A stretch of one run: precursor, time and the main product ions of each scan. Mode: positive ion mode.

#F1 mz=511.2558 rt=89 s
```
97.0351 : 14
100.0814 : 3
107.0576 : 3
135.0296 : 3
152.9878 : 6
159.0929 : 3
171.0014 : 14
173.0783 : 3
200.1460 : 9
210.0511 : 100
211.0537 : 13
211.1147 : 10
212.0493 : 4
212.1206 : 4
228.1404 : 3
266.0825 : 29
267.0857 : 4
268.0842 : 3
278.1184 : 7
284.0948 : 5
293.0471 : 5
380.1583 : 3
381.1604 : 3
452.2696 : 9
453.2802 : 4
465.2523 : 6
493.2405 : 3
509.2886 : 3
```

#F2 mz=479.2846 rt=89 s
```
111.0184 : 2
114.1005 : 2
140.0259 : 3
147.0951 : 2
173.0758 : 2
184.0226 : 10
185.1156 : 2
186.0214 : 3
196.0240 : 2
203.1262 : 2
207.0832 : 6
228.0597 : 2
238.0925 : 2
309.1589 : 2
313.2088 : 2
341.1734 : 36
342.1784 : 4
343.1918 : 20
344.1963 : 4
345.1906 : 2
411.1082 : 3
463.1693 : 3
477.1461 : 3
477.2689 : 88
479.2833 : 100
```

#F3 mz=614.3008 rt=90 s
```
84.9961 : 6
86.0652 : 5
100.0828 : 3
111.0506 : 4
171.0793 : 3
172.0934 : 3
183.0822 : 3
199.0793 : 3
206.1012 : 8
210.1303 : 4
212.0669 : 11
216.0848 : 100
217.0873 : 13
234.0944 : 9
244.1198 : 15
262.1256 : 6
268.0972 : 7
312.1666 : 7
314.1203 : 3
325.1602 : 5
326.1843 : 6
362.1815 : 7
388.1479 : 3
399.1998 : 5
473.2159 : 3
530.2382 : 9
531.2336 : 4
611.3411 : 3
```

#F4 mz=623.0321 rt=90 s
```
289.9311 : 6
331.9442 : 9
351.9507 : 6
393.9638 : 18
413.9713 : 10
415.9673 : 11
455.9828 : 16
457.9794 : 5
467.2299 : 23
468.2332 : 7
475.9898 : 18
477.9854 : 30
478.9848 : 4
511.2212 : 22
512.2242 : 6
540.0043 : 84
541.0070 : 10
558.0150 : 27
623.0319 : 100
```

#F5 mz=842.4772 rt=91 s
```
100.0833 : 2
116.0435 : 5
156.0799 : 6
213.1419 : 5
243.1544 : 3
244.1183 : 6
272.1155 : 11
292.0876 : 6
311.2224 : 13
312.2254 : 3
357.1724 : 100
358.1761 : 20
359.1766 : 3
405.1415 : 36
406.1423 : 9
407.1423 : 2
438.3275 : 30
439.3304 : 10
484.2769 : 26
485.2798 : 10
523.3789 : 2
532.2479 : 8
533.2493 : 2
```

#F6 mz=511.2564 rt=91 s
```
86.0672 : 4
97.0349 : 20
100.0830 : 4
109.0715 : 4
113.0345 : 6
152.9880 : 6
169.0561 : 4
171.0024 : 12
177.0694 : 4
200.1464 : 9
210.0521 : 100
211.0540 : 10
211.1143 : 11
212.0484 : 6
266.0824 : 35
267.0832 : 4
278.1196 : 5
284.0922 : 4
380.1553 : 4
394.1895 : 7
399.3130 : 7
425.1995 : 6
427.2130 : 6
452.2734 : 7
465.2510 : 6
466.2509 : 4
476.1166 : 7
509.3312 : 5
```

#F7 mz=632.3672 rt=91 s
```
90.9625 : 6
100.0830 : 93
101.0861 : 7
118.9626 : 81
120.9591 : 19
142.0981 : 41
152.0475 : 5
205.0443 : 45
206.0463 : 7
207.0418 : 21
210.1322 : 12
224.1488 : 22
233.0444 : 28
235.0410 : 6
251.1076 : 6
332.1530 : 37
333.1550 : 5
334.1521 : 7
352.1614 : 7
360.1489 : 100
361.1497 : 22
362.1433 : 25
366.1842 : 7
424.0937 : 23
493.2874 : 6
595.0951 : 14
629.2897 : 6
632.3748 : 8
```

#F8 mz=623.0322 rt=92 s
```
269.9233 : 4
289.9321 : 5
331.9447 : 8
351.9508 : 7
393.9640 : 17
413.9706 : 11
415.9669 : 11
455.9835 : 15
457.9792 : 5
467.2299 : 21
468.2328 : 5
475.9908 : 17
477.9855 : 31
511.2211 : 20
512.2233 : 6
540.0045 : 84
541.0054 : 9
558.0149 : 29
623.0322 : 100
```

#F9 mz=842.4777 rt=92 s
```
100.0822 : 2
116.0435 : 5
156.0792 : 6
182.0968 : 3
213.1427 : 4
243.1548 : 3
244.1192 : 7
272.1145 : 11
273.1202 : 2
292.0886 : 4
311.2223 : 17
312.2256 : 4
357.1723 : 100
358.1757 : 22
359.1800 : 3
405.1413 : 31
406.1464 : 7
407.1383 : 2
438.3276 : 32
439.3317 : 11
484.2778 : 24
485.2802 : 7
523.3858 : 2
532.2452 : 7
533.2464 : 3
```

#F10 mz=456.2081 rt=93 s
```
79.0224 : 13
107.0574 : 14
109.0738 : 16
110.9781 : 11
135.0561 : 20
136.0508 : 78
153.0787 : 12
168.0809 : 100
169.0824 : 14
185.1084 : 67
268.1696 : 23
270.1630 : 13
308.1677 : 12
319.1918 : 36
321.2074 : 50
336.1604 : 22
356.1903 : 19
360.2047 : 12
383.1490 : 15
385.1489 : 13
388.2173 : 46
389.2206 : 15
390.2130 : 16
410.2022 : 94
411.2038 : 22
412.1956 : 22
415.1782 : 22
456.2056 : 38
```

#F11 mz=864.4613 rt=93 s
```
140.0839 : 24
158.0962 : 8
171.9847 : 7
182.0048 : 9
189.9942 : 5
196.0235 : 49
200.0190 : 36
200.1079 : 18
210.0410 : 7
214.0357 : 37
215.0411 : 10
386.1111 : 6
399.1518 : 24
400.1560 : 6
404.1210 : 7
589.2359 : 9
609.2770 : 4
621.3299 : 8
724.3452 : 7
761.4514 : 68
762.4511 : 36
763.4582 : 9
802.2785 : 18
803.2817 : 7
804.2805 : 6
816.4861 : 11
862.3003 : 7
864.4584 : 100
```

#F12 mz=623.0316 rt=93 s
```
125.9652 : 4
269.9236 : 4
289.9317 : 6
290.9151 : 4
331.9447 : 11
333.9393 : 4
351.9518 : 9
353.9478 : 4
373.9544 : 4
393.9639 : 19
395.9609 : 4
413.9708 : 13
415.9663 : 12
455.9825 : 17
457.9780 : 6
467.2291 : 18
468.2330 : 5
475.9893 : 20
477.9855 : 36
478.9835 : 4
511.2209 : 15
512.2245 : 5
540.0040 : 87
541.0070 : 10
558.0150 : 29
623.0318 : 100
```

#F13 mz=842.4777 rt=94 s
```
100.0807 : 2
116.0433 : 4
156.0789 : 4
213.1411 : 6
243.1557 : 3
244.1191 : 7
272.1162 : 11
292.0887 : 4
311.2235 : 10
312.2265 : 3
320.0864 : 2
357.1722 : 100
358.1752 : 21
359.1759 : 4
405.1416 : 31
406.1422 : 7
407.1410 : 3
438.3280 : 33
439.3311 : 9
484.2783 : 24
485.2774 : 7
523.3828 : 2
532.2457 : 8
533.2499 : 4
842.4768 : 2
```

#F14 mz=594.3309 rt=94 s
```
86.0650 : 15
111.0522 : 23
209.0569 : 27
210.1310 : 35
211.1141 : 15
226.0851 : 96
227.0864 : 14
282.1142 : 100
283.1155 : 19
292.0605 : 9
295.1913 : 25
300.1264 : 10
336.1649 : 32
339.1735 : 20
382.1737 : 14
395.2035 : 16
401.1818 : 16
453.2477 : 86
454.2516 : 21
473.2139 : 11
481.2433 : 22
501.2107 : 25
502.2160 : 9
516.2341 : 18
548.2211 : 16
566.3345 : 31
567.3357 : 14
594.3311 : 30
```

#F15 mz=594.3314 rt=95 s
```
86.0648 : 16
111.0524 : 23
183.0377 : 10
209.0569 : 30
210.1312 : 36
211.1156 : 10
226.0849 : 86
227.0860 : 10
280.1370 : 15
282.1140 : 100
283.1160 : 14
292.0601 : 11
295.1893 : 30
336.1628 : 20
339.1750 : 23
382.1715 : 12
395.2035 : 14
401.1814 : 9
453.2480 : 67
454.2514 : 15
481.2455 : 14
501.2117 : 30
502.2155 : 10
516.2341 : 19
548.2264 : 12
566.3376 : 26
567.3384 : 13
594.3310 : 21
```

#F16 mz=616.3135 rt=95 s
```
212.0657 : 1
216.0850 : 5
262.1278 : 1
269.9236 : 2
289.9318 : 2
290.9180 : 1
329.9470 : 1
331.1735 : 1
331.9459 : 3
351.9489 : 1
362.1897 : 2
391.9655 : 1
393.9638 : 4
413.9720 : 3
415.9684 : 3
416.1672 : 1
417.1502 : 2
435.1955 : 1
455.9860 : 5
457.9745 : 1
475.9906 : 5
477.9872 : 6
540.0040 : 17
544.2551 : 16
545.2536 : 4
546.2573 : 1
558.0147 : 5
616.3137 : 100
```

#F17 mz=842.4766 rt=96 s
```
100.0816 : 2
116.0442 : 5
121.0383 : 2
156.0794 : 6
213.1415 : 4
244.1195 : 7
272.1144 : 12
273.1175 : 2
292.0891 : 3
311.2223 : 14
312.2248 : 2
357.1723 : 100
358.1757 : 26
359.1763 : 3
405.1407 : 32
406.1444 : 9
407.1352 : 2
438.3279 : 30
439.3311 : 9
484.2775 : 24
485.2811 : 9
523.3853 : 2
532.2465 : 8
533.2440 : 3
```

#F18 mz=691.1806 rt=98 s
```
86.0648 : 11
121.0744 : 5
129.9697 : 6
180.0275 : 7
182.0069 : 9
193.0239 : 15
198.0398 : 92
199.0421 : 10
200.0200 : 25
211.0357 : 74
212.0396 : 10
215.0678 : 100
216.0699 : 11
221.0213 : 5
238.0490 : 6
239.0331 : 38
240.0362 : 5
417.1543 : 7
435.1108 : 18
436.1110 : 5
449.0982 : 7
451.0977 : 6
453.1239 : 27
454.1312 : 5
455.1288 : 8
477.0963 : 7
655.2031 : 5
691.1797 : 22
```

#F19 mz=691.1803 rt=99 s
```
86.0650 : 12
121.0747 : 8
129.9703 : 5
180.0272 : 8
182.0055 : 10
193.0247 : 11
198.0395 : 96
199.0416 : 11
200.0195 : 26
211.0360 : 79
212.0388 : 11
215.0674 : 100
216.0712 : 11
221.0210 : 4
238.0485 : 5
239.0325 : 43
240.0372 : 5
417.1529 : 5
435.1093 : 17
436.1112 : 4
449.0999 : 7
451.0997 : 4
453.1243 : 29
454.1266 : 6
455.1257 : 8
477.0977 : 6
479.0951 : 4
691.1793 : 21
```

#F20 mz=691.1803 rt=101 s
```
86.0648 : 14
121.0754 : 8
129.9706 : 5
154.0448 : 5
180.0260 : 8
182.0071 : 6
193.0248 : 14
198.0398 : 100
199.0399 : 9
200.0188 : 28
211.0354 : 85
212.0385 : 7
215.0678 : 95
216.0700 : 12
217.0822 : 6
238.0493 : 7
239.0335 : 36
240.0363 : 5
417.1533 : 4
435.1098 : 15
436.1137 : 4
449.1019 : 8
451.0998 : 5
453.1238 : 28
454.1288 : 6
455.1283 : 9
477.0982 : 4
691.1790 : 18
```

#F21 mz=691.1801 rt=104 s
```
86.0647 : 11
121.0745 : 6
129.9702 : 4
180.0282 : 9
182.0082 : 6
193.0241 : 14
198.0397 : 94
199.0434 : 9
200.0200 : 25
211.0357 : 70
212.0402 : 10
215.0678 : 100
216.0699 : 10
217.0643 : 5
239.0336 : 38
417.1554 : 7
423.2772 : 12
435.1107 : 14
436.1097 : 5
449.1007 : 9
451.0991 : 5
453.1240 : 25
454.1303 : 7
455.1256 : 7
477.0953 : 6
479.0942 : 4
655.2075 : 4
691.1805 : 19
```

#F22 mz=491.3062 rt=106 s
```
100.0830 : 2
250.0398 : 3
318.1560 : 4
364.2010 : 100
365.2043 : 20
366.2077 : 3
491.3051 : 45
```

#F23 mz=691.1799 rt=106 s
```
86.0658 : 12
154.0468 : 9
180.0263 : 6
182.0081 : 10
193.0243 : 8
198.0394 : 96
199.0419 : 11
200.0211 : 26
211.0359 : 82
212.0403 : 6
215.0682 : 100
216.0721 : 7
217.0823 : 7
238.0511 : 9
239.0328 : 35
240.0348 : 5
423.2776 : 53
424.2819 : 14
435.1102 : 16
436.1128 : 5
449.1021 : 11
451.1015 : 5
453.1239 : 27
455.1282 : 8
477.0981 : 8
479.0947 : 7
657.2102 : 5
691.1776 : 21
```

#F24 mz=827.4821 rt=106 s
```
156.0799 : 1
168.0254 : 1
383.2862 : 1
406.2173 : 1
423.2803 : 1
439.2164 : 1
448.1826 : 1
491.3035 : 1
549.2922 : 4
550.2925 : 1
567.3070 : 3
568.3079 : 1
572.2861 : 1
581.3174 : 3
582.3252 : 1
599.3230 : 1
682.3676 : 3
683.3735 : 2
684.3748 : 1
685.3797 : 1
714.3999 : 1
751.4257 : 1
783.4495 : 2
784.4545 : 1
795.4530 : 6
796.4558 : 2
825.4779 : 1
827.4813 : 100
```

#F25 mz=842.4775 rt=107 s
```
100.0829 : 17
116.0434 : 15
123.0895 : 11
128.0817 : 17
156.0793 : 56
180.0268 : 57
182.0969 : 16
213.1415 : 16
243.1544 : 29
256.1763 : 35
294.1752 : 9
302.1445 : 13
320.1575 : 16
357.1175 : 40
358.1190 : 12
375.1305 : 9
383.2821 : 100
384.2849 : 21
423.2727 : 13
460.1844 : 31
497.2415 : 30
587.2895 : 9
612.3070 : 13
705.4213 : 10
739.4140 : 58
740.4117 : 31
824.4763 : 16
842.4761 : 25
```

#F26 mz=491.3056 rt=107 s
```
100.0823 : 3
250.0364 : 8
318.1561 : 2
341.1319 : 2
343.1763 : 3
364.2015 : 100
365.2043 : 22
491.3056 : 36
```

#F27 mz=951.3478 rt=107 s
```
100.0828 : 100
101.0852 : 4
198.0405 : 5
212.0558 : 21
267.1960 : 2
345.2326 : 2
491.3066 : 2
516.2336 : 4
704.3018 : 5
915.3687 : 18
916.3713 : 11
917.3723 : 9
918.3716 : 4
951.3471 : 42
```

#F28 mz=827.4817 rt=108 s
```
156.0780 : 1
406.2121 : 1
423.2772 : 2
424.2824 : 1
438.2383 : 1
439.2145 : 1
491.3039 : 1
537.3250 : 1
549.2922 : 4
550.2950 : 1
567.3052 : 4
568.3076 : 2
572.2914 : 1
581.3190 : 2
582.3234 : 1
599.3341 : 1
638.3413 : 1
664.3568 : 1
682.3707 : 5
683.3716 : 2
685.3799 : 1
696.3904 : 1
714.3964 : 1
783.4547 : 2
784.4561 : 1
795.4549 : 5
796.4549 : 2
827.4820 : 100
```

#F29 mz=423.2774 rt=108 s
```
86.0630 : 2
100.0825 : 11
114.1006 : 36
115.1044 : 4
119.0573 : 3
121.0412 : 3
121.0753 : 2
123.0903 : 2
133.0766 : 2
145.0760 : 2
150.0671 : 3
152.0487 : 2
157.0793 : 3
159.0930 : 2
160.1081 : 2
180.0244 : 2
185.1130 : 2
196.1125 : 2
250.1258 : 2
278.1633 : 3
323.2203 : 75
324.2238 : 20
325.1565 : 3
325.2251 : 2
341.1303 : 2
343.1714 : 5
421.2538 : 2
423.2766 : 100
```

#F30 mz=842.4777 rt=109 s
```
100.0829 : 31
116.0431 : 31
123.0908 : 12
156.0791 : 45
180.0272 : 50
181.0332 : 12
182.0964 : 11
213.1435 : 19
243.1551 : 29
256.1746 : 44
289.1081 : 14
294.1785 : 15
320.1578 : 16
357.1183 : 38
383.2824 : 100
384.2861 : 27
423.2762 : 45
460.1841 : 28
461.1857 : 13
497.2428 : 28
498.2446 : 13
587.2890 : 13
612.3121 : 11
739.4095 : 64
740.4178 : 31
824.4683 : 17
825.4704 : 10
842.4712 : 22
```

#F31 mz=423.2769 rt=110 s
```
81.0373 : 3
86.0646 : 3
100.0821 : 11
109.0732 : 2
112.0104 : 2
114.1003 : 56
115.1033 : 3
116.0429 : 2
121.0371 : 4
123.0894 : 4
146.0941 : 3
159.0939 : 2
160.1116 : 3
179.0547 : 3
180.0289 : 3
185.1114 : 2
201.1450 : 2
229.0631 : 3
250.1275 : 3
308.1677 : 4
323.2202 : 77
324.2225 : 17
325.1576 : 4
325.2183 : 3
341.1293 : 2
343.1693 : 9
421.2433 : 3
423.2758 : 100
```

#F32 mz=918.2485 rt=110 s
```
196.0227 : 3
292.1392 : 5
352.1612 : 4
407.1199 : 3
421.1364 : 28
422.1385 : 5
424.0897 : 26
425.0928 : 5
426.0872 : 6
427.0905 : 3
467.1367 : 3
481.1565 : 38
482.1594 : 5
553.0807 : 9
554.0899 : 3
555.0853 : 4
822.2502 : 26
823.2545 : 14
824.2477 : 15
825.2532 : 4
858.2253 : 9
860.2239 : 7
882.2741 : 65
883.2741 : 29
884.2702 : 33
885.2704 : 10
886.2772 : 3
918.2496 : 100
```

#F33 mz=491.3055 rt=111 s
```
100.0828 : 4
105.0419 : 3
158.0573 : 2
318.1576 : 6
343.1683 : 2
364.2015 : 100
365.2047 : 22
366.2101 : 2
491.3057 : 39
```

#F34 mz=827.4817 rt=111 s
```
406.2179 : 1
420.2383 : 1
423.2726 : 1
438.2398 : 1
439.2135 : 1
457.2233 : 1
491.3045 : 1
505.2971 : 1
549.2908 : 5
550.2944 : 1
551.2936 : 1
567.3027 : 4
568.3052 : 1
573.2905 : 1
581.3181 : 3
582.3187 : 1
638.3427 : 1
664.3632 : 1
682.3684 : 4
683.3705 : 2
685.3730 : 1
783.4567 : 1
784.4486 : 1
795.4537 : 5
796.4582 : 2
797.4510 : 1
825.4710 : 1
827.4816 : 100
```

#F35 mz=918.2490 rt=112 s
```
292.1390 : 3
352.1635 : 6
421.1350 : 29
422.1353 : 5
424.0892 : 31
425.0912 : 7
426.0867 : 11
427.0892 : 3
438.1043 : 3
467.1415 : 4
481.1573 : 34
482.1615 : 8
553.0835 : 10
554.0794 : 4
555.0816 : 3
822.2516 : 32
823.2532 : 16
824.2491 : 16
825.2496 : 6
858.2288 : 8
859.2346 : 5
860.2280 : 7
882.2716 : 74
883.2739 : 33
884.2725 : 35
885.2695 : 15
886.2723 : 4
918.2487 : 100
```

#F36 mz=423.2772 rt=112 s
```
85.0574 : 4
100.0823 : 11
105.0416 : 3
109.0717 : 4
114.1005 : 100
115.1049 : 3
116.0451 : 6
119.0574 : 3
121.0398 : 4
121.0731 : 3
123.0892 : 4
133.0787 : 3
153.0741 : 3
159.0945 : 3
161.1115 : 4
173.1109 : 3
180.0286 : 3
247.0725 : 4
268.1605 : 3
272.1172 : 4
323.2204 : 85
324.2218 : 14
325.1421 : 3
331.2021 : 4
343.1668 : 6
356.1878 : 3
423.2770 : 91
```

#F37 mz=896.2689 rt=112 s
```
140.0826 : 50
158.0949 : 12
171.9858 : 11
182.0077 : 16
189.9961 : 13
196.0235 : 100
197.0274 : 12
200.0194 : 41
200.1100 : 42
210.0415 : 7
214.0363 : 73
215.0403 : 8
228.1422 : 9
270.1559 : 7
399.1523 : 41
400.1544 : 12
420.0745 : 12
438.0875 : 13
440.0818 : 8
587.2189 : 11
623.1937 : 11
625.1952 : 7
800.2681 : 18
836.2450 : 20
837.2490 : 8
838.2396 : 15
839.2444 : 8
896.2661 : 13
```

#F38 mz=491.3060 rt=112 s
```
100.0827 : 7
133.0757 : 2
135.0587 : 3
158.0586 : 2
184.0261 : 2
184.0781 : 4
185.1109 : 2
311.1425 : 2
325.1546 : 2
343.1691 : 6
364.2010 : 100
365.2037 : 19
424.1105 : 3
428.2769 : 3
489.2888 : 2
491.3043 : 36
```

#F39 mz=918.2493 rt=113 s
```
292.1403 : 5
352.1634 : 7
421.1354 : 31
422.1357 : 6
424.0895 : 36
425.0955 : 7
426.0883 : 11
438.1057 : 3
467.1418 : 4
481.1573 : 41
482.1603 : 10
553.0820 : 12
554.0840 : 3
555.0787 : 5
822.2505 : 35
823.2517 : 13
824.2486 : 16
825.2544 : 5
858.2291 : 9
859.2272 : 3
860.2265 : 8
861.2335 : 3
882.2729 : 75
883.2750 : 33
884.2705 : 38
885.2728 : 12
886.2696 : 3
918.2496 : 100
```

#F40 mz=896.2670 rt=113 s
```
140.0826 : 57
158.0954 : 10
171.9861 : 14
182.0067 : 17
189.9978 : 10
196.0242 : 100
197.0278 : 10
200.0192 : 44
200.1095 : 32
210.0406 : 9
210.1314 : 6
214.0356 : 84
228.1434 : 12
399.1516 : 50
400.1548 : 9
420.0740 : 9
438.0849 : 12
440.0812 : 7
587.2157 : 14
623.1942 : 13
625.1898 : 9
800.2662 : 13
802.2654 : 6
836.2454 : 22
837.2524 : 11
838.2404 : 18
839.2466 : 6
896.2675 : 12
```

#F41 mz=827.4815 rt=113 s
```
154.0469 : 1
180.0277 : 1
196.0234 : 1
256.1765 : 2
357.1211 : 1
388.2052 : 1
406.2111 : 1
432.1937 : 1
439.2198 : 1
460.1834 : 1
497.2409 : 1
505.2993 : 1
537.3223 : 1
549.2906 : 4
550.2994 : 1
563.3071 : 1
567.2994 : 3
568.3067 : 1
581.3221 : 3
582.3179 : 1
682.3690 : 3
683.3701 : 2
685.3818 : 1
747.0150 : 1
783.4449 : 1
795.4504 : 4
796.4656 : 3
827.4812 : 100
```

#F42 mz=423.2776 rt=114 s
```
85.0565 : 3
99.0507 : 3
100.0820 : 7
114.1000 : 76
115.1036 : 7
147.0941 : 3
157.0786 : 4
160.1125 : 4
196.1106 : 3
207.0826 : 3
226.2017 : 5
250.1344 : 4
261.1794 : 5
299.1400 : 5
307.1422 : 3
313.1960 : 3
323.1306 : 3
323.2202 : 74
324.2247 : 18
341.1300 : 3
343.1672 : 6
421.2523 : 3
423.2765 : 100
```

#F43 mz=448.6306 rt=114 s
```
107.0565 : 8
127.9915 : 4
135.9973 : 5
140.0824 : 50
143.0395 : 4
153.9729 : 4
155.9879 : 10
158.0947 : 16
163.9947 : 10
171.9857 : 27
174.0004 : 5
182.0072 : 47
183.0093 : 6
189.9973 : 29
191.0024 : 4
196.0237 : 40
197.0285 : 9
200.0188 : 100
201.0225 : 8
202.0170 : 7
214.0350 : 26
228.1431 : 6
270.1559 : 12
377.2205 : 5
388.2773 : 17
389.2792 : 5
399.1501 : 25
400.1530 : 6
```

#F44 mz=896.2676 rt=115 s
```
140.0831 : 59
158.0946 : 9
171.9854 : 12
182.0070 : 15
189.9979 : 13
196.0240 : 100
197.0270 : 8
200.0191 : 46
200.1097 : 33
210.0410 : 14
214.0360 : 74
215.0387 : 7
228.0522 : 8
228.1423 : 10
270.1571 : 7
399.1514 : 48
400.1546 : 11
420.0733 : 12
438.0858 : 13
440.0807 : 8
587.2175 : 11
623.1964 : 14
625.1898 : 8
800.2673 : 15
836.2459 : 19
837.2493 : 9
838.2422 : 19
896.2652 : 10
```

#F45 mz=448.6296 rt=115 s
```
100.0815 : 5
107.0575 : 10
123.0536 : 7
135.9971 : 6
140.0824 : 45
153.9724 : 4
155.9889 : 10
158.0954 : 17
163.9950 : 11
171.9856 : 25
173.9996 : 4
182.0067 : 44
183.0111 : 6
189.9975 : 30
191.0000 : 4
196.0238 : 49
197.0250 : 5
200.0195 : 100
201.0219 : 11
202.0149 : 5
210.0392 : 5
214.0362 : 29
228.1414 : 6
270.1570 : 14
385.1358 : 4
388.2760 : 15
399.1512 : 32
400.1560 : 7
```

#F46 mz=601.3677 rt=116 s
```
100.0832 : 2
152.0476 : 3
210.1313 : 33
211.1345 : 5
224.1480 : 100
225.1517 : 15
```

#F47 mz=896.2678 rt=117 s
```
126.0654 : 12
140.0827 : 57
158.0948 : 11
171.9851 : 11
182.0069 : 14
189.9975 : 10
196.0236 : 100
197.0274 : 11
200.0192 : 38
200.1093 : 32
210.0406 : 43
214.0357 : 77
228.0538 : 16
385.1353 : 11
399.1522 : 43
400.1556 : 10
420.0728 : 11
438.0843 : 11
587.2198 : 10
623.1965 : 9
625.1946 : 8
800.2685 : 13
801.2666 : 8
802.2691 : 8
836.2452 : 23
837.2479 : 8
838.2401 : 18
896.2653 : 10
```

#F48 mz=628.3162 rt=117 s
```
86.0650 : 2
111.0524 : 3
134.0711 : 4
172.0914 : 3
183.0826 : 2
206.0987 : 6
209.0574 : 3
216.0849 : 100
217.0880 : 14
226.0841 : 8
234.0971 : 9
244.1180 : 15
245.1217 : 3
282.1149 : 4
300.1263 : 3
339.1745 : 3
347.1868 : 2
413.2156 : 8
515.2321 : 3
625.3568 : 4
```

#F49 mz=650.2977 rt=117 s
```
100.0831 : 1
120.9601 : 1
224.1460 : 1
360.1476 : 1
361.1549 : 1
362.1471 : 1
390.1373 : 1
404.1222 : 1
435.1942 : 1
438.1070 : 2
440.1031 : 3
441.1049 : 1
523.1917 : 1
544.2203 : 1
594.2684 : 1
609.1069 : 1
611.1024 : 2
612.1045 : 1
647.0836 : 1
648.4593 : 4
650.2988 : 100
```

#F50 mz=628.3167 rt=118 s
```
86.0647 : 2
111.0526 : 4
134.0711 : 4
172.0911 : 3
183.0825 : 2
206.0992 : 6
209.0565 : 3
216.0847 : 100
217.0880 : 15
226.0847 : 10
234.0965 : 9
244.1185 : 14
245.1213 : 3
282.1145 : 5
300.1267 : 2
339.1751 : 3
347.1872 : 2
413.2148 : 7
414.2169 : 2
515.2277 : 3
544.2548 : 2
625.3558 : 3
```

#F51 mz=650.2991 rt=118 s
```
100.0822 : 1
118.9627 : 1
360.1520 : 1
362.1443 : 1
390.1416 : 1
435.1975 : 1
438.1037 : 1
440.1029 : 2
523.1993 : 1
544.2158 : 1
594.2690 : 1
609.1078 : 1
611.1087 : 2
648.4587 : 3
650.2987 : 100
```

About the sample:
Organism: Lyngbya sp.
Mass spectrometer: impact HD
Extract: dichloromethane-methanol (2:1)
Material: cyanobacterial biomass
Shrimp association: shrimp
Setting: Papua New Guinea
Latitude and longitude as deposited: 10.26 S, 150.77 E
Title: Moorena bouillonii extracts
Tags: Cyanobacterium, Moorena bouillonii
